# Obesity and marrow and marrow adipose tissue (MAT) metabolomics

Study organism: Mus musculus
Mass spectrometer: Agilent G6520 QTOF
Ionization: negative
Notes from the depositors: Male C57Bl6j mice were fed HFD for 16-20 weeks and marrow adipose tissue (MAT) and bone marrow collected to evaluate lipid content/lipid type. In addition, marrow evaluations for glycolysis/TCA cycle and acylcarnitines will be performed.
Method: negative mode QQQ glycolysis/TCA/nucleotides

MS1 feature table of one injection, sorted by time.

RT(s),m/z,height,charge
1014,331.110,1.4e3,-
1014,499.283,1.3e3,-
1014,442.870,1.1e3,-
1014,514.291,1.0e3,-
1014,360.143,9.8e2,-
1014,358.163,8.8e2,-
1014,333.111,8.4e2,-
1015,418.232,1.2e3,-
1015,195.032,1.0e3,-
1016,225.068,1.7e3,-
1016,219.088,1.5e3,-
1016,499.281,1.4e3,-
1016,161.047,1.4e3,-
1016,272.886,1.2e3,-
1016,144.993,9.3e2,-
1016,404.997,8.3e2,-
1017,485.269,1.2e3,-
1017,189.077,1.0e3,-
1017,506.292,9.1e2,-
1018,331.106,1.5e3,-
1018,253.013,1.4e3,-
1018,203.093,1.1e3,-
1018,367.888,1.1e3,-
1018,217.104,8.2e2,-
1018,511.291,8.1e2,-
1019,205.073,1.8e3,-
1019,458.227,9.7e2,-
1019,325.174,8.9e2,-
1019,390.135,8.8e2,-
1019,360.148,8.7e2,-
1019,328.963,8.7e2,-
1019,475.280,8.6e2,-
1019,344.010,8.0e2,-
1020,473.268,1.8e3,-
1020,502.262,1.6e3,-
1020,329.093,1.5e3,-
1020,446.241,1.4e3,-
1020,637.343,1.4e3,-
1020,544.303,1.0e3,-
1020,260.921,1.0e3,-
1020,352.862,9.4e2,-
1020,699.355,9.3e2,-
1020,418.227,9.3e2,-
1020,346.094,8.9e2,-
1020,161.844,7.7e2,-
1021,289.100,1.0e3,-
1021,116.029,1.0e3,-
1022,177.041,1.5e3,-
1022,304.065,1.4e3,-
1022,500.270,9.1e2,-
1022,696.112,9.0e2,-
1022,380.978,8.5e2,-
1022,208.074,7.8e2,-
1023,490.282,1.8e3,-
1023,180.992,1.4e3,-
1023,516.288,1.2e3,-
1023,474.254,1.1e3,-
1023,636.353,7.7e2,-
1024,502.270,1.6e3,-
1024,460.238,1.1e3,-
1024,261.061,1.0e3,-
1024,605.346,1.0e3,-
1024,421.224,9.6e2,-
1024,543.292,9.0e2,-
1024,189.072,7.7e2,-
1025,173.080,1.6e3,-
1025,270.899,1.4e3,-
1025,293.893,1.4e3,-
1025,270.936,1.2e3,-
1025,419.211,1.1e3,-
1025,435.283,8.6e2,-
1025,214.914,7.9e2,-
1025,311.173,7.8e2,-
1026,419.220,1.2e3,-
1026,209.067,9.8e2,-
1026,458.224,9.7e2,-
1026,546.312,8.7e2,-
1026,360.141,8.5e2,-
1027,145.051,1.6e3,-
1027,288.069,1.2e3,-
1027,358.157,8.7e2,-
1027,214.918,8.2e2,-
1027,404.998,7.7e2,-
1028,490.284,1.8e3,-
1028,209.062,1.1e3,-
1029,267.041,9.6e2,-
1029,459.308,8.3e2,-
1030,219.847,1.6e3,-
1031,284.270,1.1e3,-
1032,73.030,1.2e3,-
1032,434.299,1.1e3,-
1032,196.997,7.8e2,-
1033,401.204,8.5e2,-
1034,318.981,1.8e3,-
1034,308.994,7.9e2,-
1035,235.993,1.5e3,-
1035,139.031,1.2e3,-
1035,313.003,1.1e3,-
1035,477.266,8.1e2,-
1036,240.009,8.3e2,-
1036,278.040,8.2e2,-
1037,471.261,8.1e2,-
1038,289.104,9.5e2,-
1039,230.989,8.4e2,-
1040,238.981,1.6e3,-
1040,475.284,9.2e2,-
1040,729.359,8.8e2,-
1040,259.819,8.6e2,-
1040,420.226,8.2e2,-
1041,314.908,1.6e3,-
1041,447.273,1.4e3,-
1041,335.908,1.3e3,-
1041,434.297,1.1e3,-
1041,416.271,1.1e3,-
1041,516.287,1.1e3,-
1041,233.061,1.0e3,-
1041,474.259,1.0e3,-
1042,330.921,1.7e3,-
1042,388.134,1.5e3,-
1042,253.017,1.2e3,-
1042,419.217,1.1e3,-
1042,270.938,1.0e3,-
1042,418.238,8.8e2,-
1042,380.976,8.6e2,-
1043,198.957,1.7e3,-
1043,696.148,1.5e3,1
1043,365.889,1.0e3,-
1043,514.289,8.5e2,-
1043,421.223,8.3e2,-
1044,408.284,1.1e3,1
1044,270.900,1.1e3,-
1044,275.110,8.6e2,-
1045,325.174,9.6e2,-
1046,145.012,1.1e3,-
1047,678.101,1.9e3,1
1047,59.015,8.1e2,-
1048,170.944,1.3e3,-
1048,475.289,8.9e2,-
1049,822.106,9.4e2,-
1049,686.101,8.3e2,-
1049,459.313,7.9e2,-
1051,491.273,1.0e3,-
1051,275.105,8.0e2,-
1052,270.920,1.1e3,-
1053,347.090,1.6e3,-
1053,173.043,1.2e3,-
1053,317.095,1.1e3,-
1053,259.819,1.1e3,-
1053,288.070,9.0e2,-
1054,491.276,1.3e3,-
1054,418.232,1.2e3,-
1054,390.129,9.4e2,-
1054,672.337,7.8e2,-
1055,316.066,1.4e3,-
1055,304.065,1.2e3,-
1055,331.103,1.1e3,-
1055,173.077,7.7e2,-
1056,419.213,1.2e3,-
1056,341.036,1.2e3,-
1056,156.947,1.1e3,-
1056,663.344,1.0e3,-
1056,605.343,9.6e2,-
1056,543.295,8.8e2,-
1056,477.265,8.0e2,-
1057,365.893,1.6e3,-
1057,103.004,1.5e3,-
1057,331.108,1.3e3,-
1057,502.272,1.3e3,-
1057,474.252,1.1e3,-
1057,699.357,9.2e2,-
1057,325.182,8.6e2,-
1057,367.888,8.5e2,-
1057,617.348,8.3e2,-
1057,518.293,7.8e2,-
1058,388.135,1.7e3,-
1058,164.837,1.7e3,-
1058,233.062,1.1e3,-
1058,519.281,7.9e2,1
1059,250.984,1.6e3,-
1059,276.055,1.3e3,-
1059,260.920,1.1e3,-
1059,516.290,1.0e3,-
1059,358.160,8.8e2,-
1059,664.338,8.3e2,-
1059,214.916,7.8e2,-
1060,290.912,1.7e3,-
1060,502.264,1.2e3,-
1060,276.934,8.3e2,-
1060,661.372,8.1e2,-
1061,173.079,7.7e2,-
1062,505.285,1.3e3,-
1063,445.247,1.0e3,-
1063,459.312,8.2e2,-
1063,527.278,8.1e2,-
1065,401.028,1.4e3,-
1066,78.960,9.3e2,-
1068,431.039,1.8e3,-
1068,316.985,1.4e3,-
1068,482.921,1.2e3,-
1068,462.948,1.1e3,-
